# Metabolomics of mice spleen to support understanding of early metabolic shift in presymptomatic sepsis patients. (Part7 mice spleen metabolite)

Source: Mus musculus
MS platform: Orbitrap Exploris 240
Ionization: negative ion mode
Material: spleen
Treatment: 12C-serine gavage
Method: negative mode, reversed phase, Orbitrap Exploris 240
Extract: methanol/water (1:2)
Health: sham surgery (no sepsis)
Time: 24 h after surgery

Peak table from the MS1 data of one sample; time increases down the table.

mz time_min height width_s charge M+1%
266.083 5.52 6.4e4 3 - -
386.973 5.52 5.8e4 3 - -
365.948 5.54 4.2e5 4 1 16
536.085 5.54 3.8e5 3 1 26
572.062 5.54 2.7e5 3 - -
399.083 5.54 1.9e5 4 - -
162.982 5.54 1.8e5 9 - -
486.938 5.54 1.5e5 3 - -
384.010 5.54 1.0e5 4 - -
403.922 5.54 7.9e4 3 - -
401.925 5.54 7.2e4 3 - -
341.008 5.54 7.1e4 3 - -
321.067 5.54 6.2e4 4 - -
373.981 5.54 6.0e4 3 - -
388.173 5.54 5.9e4 3 - -
332.183 5.55 8.4e4 3 - -
328.151 5.55 5.8e4 3 - -
436.118 5.56 4.7e5 3 1 42
624.153 5.56 4.4e5 2 1 42
371.266 5.56 3.8e5 3 - -
375.225 5.56 3.0e5 3 - -
274.141 5.56 2.6e5 3 - -
601.197 5.56 2.3e5 3 - -
482.124 5.56 2.3e5 3 - -
495.050 5.56 1.6e5 3 - -
301.152 5.56 8.9e4 4 - -
723.308 5.56 6.8e4 5 - -
366.130 5.56 6.6e4 3 - -
351.005 5.57 4.8e5 3 - -
147.045 5.57 4.7e5 3 - -
289.944 5.57 4.2e5 3 - -
384.078 5.57 4.1e5 3 1 22
265.004 5.57 3.9e5 4 - -
365.196 5.57 3.1e5 3 - -
418.039 5.57 3.0e5 3 - -
467.933 5.57 2.8e5 4 1 27
329.220 5.57 2.8e5 3 - -
232.931 5.57 2.3e5 4 - -
583.118 5.57 2.1e5 3 1 58
426.073 5.57 2.0e5 3 - -
497.064 5.57 1.9e5 3 1 28
318.167 5.57 1.9e5 3 - -
421.044 5.57 1.8e5 2 - -
188.941 5.57 1.8e5 4 - -
452.228 5.57 1.7e5 3 - -
213.124 5.57 1.7e5 25 - -
661.135 5.57 1.6e5 2 - -
318.010 5.57 1.4e5 3 - -
427.078 5.57 1.3e5 3 - -
496.055 5.57 1.2e5 4 - -
157.931 5.57 1.1e5 4 - -
143.952 5.57 1.1e5 3 - -
472.077 5.57 1.0e5 3 - -
254.976 5.57 9.6e4 3 - -
294.030 5.57 9.0e4 3 - -
118.993 5.57 8.5e4 168 - -
315.167 5.57 8.0e4 3 - -
253.968 5.57 7.6e4 4 - -
308.007 5.57 7.4e4 3 - -
175.942 5.57 6.9e4 5 - -
266.012 5.57 6.9e4 3 - -
282.007 5.57 6.0e4 3 - -
141.936 5.57 5.9e4 5 - -
676.187 5.58 4.3e5 3 - -
795.261 5.58 4.3e5 3 1 52
388.199 5.58 3.1e5 3 1 20
810.339 5.58 2.8e5 3 1 45
244.130 5.58 2.6e5 3 1 14
291.942 5.58 2.4e5 3 - -
302.172 5.58 2.2e5 3 - -
388.040 5.58 1.4e5 3 - -
332.146 5.58 1.4e5 3 - -
377.989 5.58 1.1e5 4 - -
575.006 5.58 9.0e4 3 - -
312.951 5.58 9.0e4 4 - -
371.241 5.58 8.6e4 3 - -
322.980 5.58 8.1e4 3 - -
404.666 5.58 7.7e4 3 - -
280.041 5.58 6.1e4 3 - -
501.080 5.59 3.9e5 3 1 45
361.105 5.59 3.7e5 3 - -
302.136 5.59 2.4e5 3 - -
542.061 5.59 1.9e5 4 1 34
337.008 5.59 1.7e5 3 - -
347.037 5.59 1.7e5 3 - -
359.194 5.59 1.5e5 3 - -
354.999 5.59 1.1e5 5 - -
315.100 5.59 1.1e5 3 - -
372.984 5.59 1.0e5 3 - -
455.933 5.59 9.4e4 5 - -
339.005 5.59 7.6e4 3 - -
367.961 5.59 7.3e4 5 - -
374.981 5.59 7.2e4 3 - -
553.293 5.60 3.1e5 3 2 67
544.293 5.60 2.7e5 3 - -
534.297 5.60 2.6e5 3 - -
371.977 5.60 2.0e5 3 - -
298.965 5.60 1.3e5 4 - -
373.974 5.60 1.1e5 3 - -
390.040 5.60 9.4e4 3 - -
